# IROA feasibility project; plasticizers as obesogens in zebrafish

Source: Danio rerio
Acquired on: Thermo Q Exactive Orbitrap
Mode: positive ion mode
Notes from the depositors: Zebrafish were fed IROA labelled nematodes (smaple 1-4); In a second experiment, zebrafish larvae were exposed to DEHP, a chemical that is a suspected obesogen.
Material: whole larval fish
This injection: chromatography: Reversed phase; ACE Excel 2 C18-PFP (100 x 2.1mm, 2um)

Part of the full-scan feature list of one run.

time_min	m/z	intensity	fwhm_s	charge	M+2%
0.68	74.023	8.1e4	1	-	-
0.68	159.112	6.4e4	4	-	-
0.68	95.060	5.8e4	2	-	-
0.68	278.880	5.7e4	1	-	-
0.68	85.059	5.5e4	2	-	-
0.68	206.081	5.1e4	1	-	-
0.68	183.988	5.1e4	2	-	-
0.68	256.899	4.8e4	1	-	-
0.68	142.549	3.2e5	2	-	-
0.68	132.071	3.1e5	2	-	-
0.68	169.097	2.3e5	2	-	-
0.68	82.052	2.0e5	2	-	-
0.68	70.065	1.7e5	1	-	-
0.68	172.952	1.5e5	2	-	-
0.68	171.017	1.2e5	2	-	-
0.68	182.533	1.2e5	2	-	-
0.68	112.087	9.0e4	2	-	-
0.68	210.932	8.3e4	2	-	-
0.68	113.053	7.9e4	2	-	-
0.68	131.064	7.1e4	3	-	-
0.68	81.044	7.1e4	2	-	-
0.68	239.935	6.9e4	1	-	-
0.68	186.101	6.7e4	2	-	-
0.68	79.520	6.4e4	2	-	-
0.68	120.009	5.9e4	1	-	-
0.68	143.118	5.6e4	1	-	-
0.68	179.514	5.5e4	2	-	-
0.68	171.025	2.2e5	1	-	-
0.68	262.139	1.6e5	2	-	-
0.68	86.065	1.4e5	2	-	-
0.68	279.047	1.1e5	2	-	-
0.68	107.047	9.1e4	2	-	-
0.68	323.032	9.1e4	1	-	-
0.68	130.097	8.9e4	2	-	-
0.68	211.940	8.8e4	2	-	-
0.68	158.092	8.3e4	2	-	-
0.68	200.947	8.1e4	3	-	-
0.68	181.070	7.1e4	2	-	-
0.68	421.008	6.5e4	1	-	-
0.68	339.950	6.5e4	2	-	-
0.68	185.960	6.2e4	2	-	-
0.68	283.045	6.2e4	1	-	-
0.68	184.559	6.1e4	2	-	-
0.68	133.544	5.8e4	1	-	-
0.68	257.123	5.7e4	1	-	-
0.68	145.097	5.1e4	1	-	-
0.68	350.894	4.8e4	2	-	-
0.68	348.855	4.7e4	1	-	-
0.69	154.941	3.7e5	4	-	-
0.69	163.977	3.5e5	2	-	-
0.69	275.933	2.7e5	2	-	-
0.69	273.047	1.4e5	2	-	-
0.69	223.963	1.4e5	3	-	-
0.69	366.079	1.1e5	2	-	-
0.69	147.476	1.1e5	1	-	-
0.69	207.005	1.1e5	2	-	-
0.69	284.078	9.9e4	2	-	-
0.69	291.906	9.6e4	2	-	-
0.69	336.069	9.2e4	2	-	-
0.69	234.956	8.7e4	2	-	-
0.69	140.482	8.6e4	2	-	-
0.69	116.995	8.2e4	2	-	-
0.69	129.576	7.6e4	2	-	-
0.69	203.128	7.4e4	2	-	-
0.69	213.978	5.8e4	2	-	-
0.69	270.928	5.7e4	1	-	-
0.69	318.129	5.6e4	1	-	-
0.69	116.498	5.1e4	1	-	-
0.69	293.944	4.8e4	1	-	-
0.69	180.030	4.6e4	1	-	-
0.69	193.082	3.9e5	2	-	-
0.69	231.065	3.7e5	1	-	-
0.69	116.011	3.4e5	2	-	-
0.69	136.931	3.3e5	3	-	-
0.69	252.917	2.8e5	2	-	-
0.69	201.054	2.6e5	1	-	-
0.69	87.055	2.2e5	2	-	-
0.69	109.029	1.9e5	4	-	-
0.69	128.006	1.9e5	2	-	-
0.69	243.026	1.7e5	2	-	-
0.69	332.884	1.7e5	2	-	-
0.69	145.061	1.5e5	2	-	-
0.69	120.077	1.4e5	1	-	-
0.69	149.487	1.4e5	1	-	-
0.69	430.860	1.4e5	1	-	-
0.69	112.006	1.4e5	4	-	-
0.69	234.907	1.2e5	2	-	-
0.69	176.962	9.9e4	2	-	-
0.69	132.520	9.5e4	3	-	-
0.69	107.493	8.4e4	2	-	-
0.69	267.040	8.2e4	1	-	-
0.69	236.927	7.8e4	2	-	-
0.69	278.063	7.5e4	1	-	-
0.69	359.920	6.6e4	2	-	-
0.69	113.107	6.2e4	3	-	-
0.69	164.055	6.2e4	1	-	-
0.69	174.016	5.8e4	1	-	-
0.69	329.942	5.2e4	2	-	-
0.69	109.504	4.8e4	2	-	-
0.70	121.012	3.8e5	3	-	-
0.70	155.043	2.7e5	3	-	-
0.70	251.036	2.4e5	2	-	-
0.70	216.063	2.4e5	2	-	-
0.70	223.998	2.3e5	1	-	-
0.70	140.011	1.8e5	2	-	-
0.70	171.005	1.7e5	2	-	-
0.70	294.905	1.3e5	2	-	-
0.70	218.983	1.2e5	3	-	-
0.70	195.003	9.7e4	2	-	-
0.70	84.064	8.9e4	8	-	-
0.70	241.974	8.1e4	2	-	-
0.70	170.011	8.0e4	2	-	-
0.70	182.936	7.7e4	3	-	-
0.70	127.021	7.1e4	2	-	-
0.70	261.946	5.3e4	2	-	-
0.70	149.999	5.1e4	2	-	-
0.70	207.985	5.1e4	1	-	-
0.70	322.115	5.0e4	1	-	-
0.70	295.078	4.9e4	2	-	-
0.70	279.956	4.6e4	2	-	-
0.70	74.023	2.2e5	3	-	-
0.70	119.081	1.4e5	2	-	-
0.70	108.011	9.2e4	2	-	-
0.70	158.021	6.0e4	2	-	-
0.70	259.059	1.9e5	2	-	-
0.70	229.906	8.6e4	2	-	-
0.70	169.985	5.8e4	2	-	-
0.70	143.049	4.6e4	1	-	-
0.71	225.015	9.3e4	3	-	-
0.71	215.069	2.3e5	2	-	-
0.71	380.976	9.6e4	2	-	-
0.71	170.092	3.8e5	2	-	-
0.71	185.032	2.5e5	2	-	-
0.71	231.028	1.8e5	2	-	-
0.71	283.000	1.4e5	2	-	-
0.71	245.079	1.0e5	2	-	-
0.71	152.031	1.0e5	4	-	-
0.71	113.023	5.9e4	2	-	-
0.71	185.053	5.3e4	2	-	-
0.71	149.940	5.3e4	2	-	-
0.72	106.086	2.9e5	2	-	-
0.72	172.957	1.7e5	2	-	-
0.72	151.047	8.7e4	2	-	-
0.72	233.026	7.9e4	3	-	-
0.72	208.982	7.8e4	2	-	-
0.72	206.124	6.8e4	1	-	-
0.72	174.954	5.5e4	2	-	-
0.72	175.143	2.3e5	1	-	-
0.72	142.048	2.2e5	2	-	-
0.72	269.018	2.0e5	2	-	-
0.72	131.047	9.1e4	3	-	-
0.72	293.145	8.6e4	1	-	-
0.72	91.052	7.1e4	2	-	-
0.72	75.031	6.9e4	5	-	-
0.72	93.065	4.7e4	2	-	-
0.72	316.994	1.3e5	2	-	-
0.72	206.055	1.3e5	2	-	-
0.72	159.001	1.3e5	2	-	-
0.72	121.062	1.1e5	2	-	-
0.72	172.520	7.0e4	1	-	-
0.73	265.022	3.1e5	2	1	-
0.73	270.118	1.2e5	2	-	-
0.73	219.026	1.1e5	3	-	-
0.73	141.032	1.1e5	2	-	-
0.73	140.995	9.1e4	3	-	-
0.73	129.066	7.6e4	3	-	-
0.73	228.071	5.3e4	2	-	-
0.73	287.063	4.9e4	2	-	-
0.73	183.086	4.6e4	2	-	-
0.73	168.006	2.4e5	2	-	-
0.73	190.082	1.0e5	4	-	-
0.73	158.173	8.9e4	3	-	-
0.73	191.040	6.1e4	3	-	-
0.73	151.039	4.0e5	2	2	-
0.73	163.060	2.9e5	2	1	-
0.73	140.033	1.9e5	2	-	-
0.73	285.118	1.5e5	2	-	-
0.73	119.018	1.5e5	2	-	-
0.73	103.058	1.3e5	3	-	-
0.73	280.995	1.1e5	2	-	-
0.73	220.093	1.0e5	3	-	-
0.73	179.514	8.5e4	2	-	-
0.73	110.012	7.5e4	2	-	-
0.73	150.038	7.0e4	3	-	-
0.73	160.044	7.0e4	2	-	-
0.73	177.087	5.6e4	3	-	-
0.73	142.496	4.9e4	2	-	-
0.73	202.082	4.7e4	2	-	-
0.74	200.043	4.0e5	2	-	-
0.74	81.521	3.7e5	1	-	-
0.74	148.536	2.5e5	2	-	-
0.74	128.023	2.1e5	2	-	-
0.74	82.537	1.8e5	3	-	-
0.74	131.542	7.9e4	2	-	-
0.74	131.028	6.9e4	2	-	-
0.74	141.527	6.3e4	2	-	-
0.74	138.512	6.2e4	2	-	-
0.74	115.050	5.2e4	3	-	-
0.74	115.579	5.0e4	3	-	-
0.74	154.518	4.8e4	2	-	-
